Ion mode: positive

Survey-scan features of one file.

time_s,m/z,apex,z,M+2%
245,973.011,1.0e4,2,-
245,972.832,6.0e3,3,-
246,973.179,1.1e4,-,-
246,972.999,9.2e3,3,-
246,973.496,8.3e3,-,-
246,839.712,6.0e3,-,-
246,834.293,5.5e3,-,-
246,236.999,5.1e3,-,-
247,989.513,7.8e3,3,-
247,989.340,5.2e3,3,-
248,296.116,7.1e3,-,-
248,512.197,5.8e3,-,-
248,366.138,5.6e3,-,-
252,393.225,7.8e3,-,-
253,844.439,2.0e4,-,-
253,844.236,1.8e4,1,-
253,844.838,1.1e4,-,-
253,266.170,8.2e3,-,-
254,852.025,5.2e3,-,-
254,844.632,1.3e4,-,-
254,844.033,6.1e3,-,-
254,845.029,6.0e3,-,-
254,261.110,5.0e3,-,-
256,929.129,6.7e3,-,-
256,479.142,2.7e4,1,100
257,290.074,8.8e3,-,-
257,202.215,8.8e3,-,-
259,353.230,1.3e4,1,-
259,987.993,7.5e3,-,-
259,988.251,5.8e3,-,-
260,377.229,7.8e3,-,-
261,199.182,2.0e4,-,-
261,262.236,1.4e4,-,-
263,412.283,1.1e4,-,-
263,430.295,8.3e3,1,-
264,585.268,5.4e3,1,-
264,246.151,1.2e4,-,-
265,272.936,7.2e3,-,-
265,216.098,5.1e3,-,-
266,181.085,1.3e4,-,-
269,657.233,5.2e3,-,-
270,279.089,8.1e3,-,-
271,316.051,1.4e4,-,-
271,318.877,1.4e4,-,-
271,231.907,1.0e4,-,-
271,273.953,9.7e3,-,-
271,151.034,9.6e3,-,-
271,188.916,9.5e3,-,-
271,280.094,7.5e3,-,-
274,557.218,1.3e4,1,-
275,177.950,5.2e3,-,-
276,287.173,8.1e3,-,-
277,208.943,6.7e3,-,-
277,367.135,6.7e3,-,-
278,250.177,1.0e4,1,-
279,272.933,7.9e3,-,-
282,218.151,5.9e3,-,-
282,271.188,1.2e4,-,-
282,272.933,7.8e3,-,-
283,112.977,1.7e4,-,-
283,225.195,3.8e4,-,-
284,292.150,2.0e4,1,-
284,236.999,5.7e3,-,-
284,583.256,1.0e4,1,-
285,156.040,1.0e4,-,-
285,165.046,7.9e3,2,-
285,218.148,5.2e3,-,-
285,237.002,6.8e3,-,-
288,177.952,5.1e3,-,-
290,224.124,1.7e4,-,-
290,353.156,6.7e3,-,-
290,244.638,1.7e4,-,-
290,447.239,1.1e4,-,-
290,431.274,9.3e3,1,-
290,279.092,8.5e3,-,-
290,493.246,6.9e3,1,-
290,233.130,7.6e3,2,-
290,235.633,6.8e3,-,-
290,633.251,5.5e3,1,-
291,309.130,1.8e4,1,-
292,365.276,6.9e3,-,-
292,255.157,5.9e3,-,-
294,299.183,3.1e4,1,-
295,237.002,5.6e3,-,-
296,239.966,8.7e3,-,-
296,130.966,3.1e4,-,-
298,134.117,6.0e3,-,-
298,616.176,1.6e4,1,-
298,344.218,7.0e3,-,-
298,617.176,5.5e3,-,-
299,288.287,7.5e3,-,-
299,245.077,6.6e3,-,-
300,279.092,8.4e3,-,-
300,236.999,5.5e3,-,-
301,362.886,2.9e4,-,-
301,198.939,1.7e4,-,-
301,188.919,1.7e4,-,-
301,318.878,1.5e4,-,-
301,316.053,1.3e4,-,-
301,316.929,9.1e3,-,-
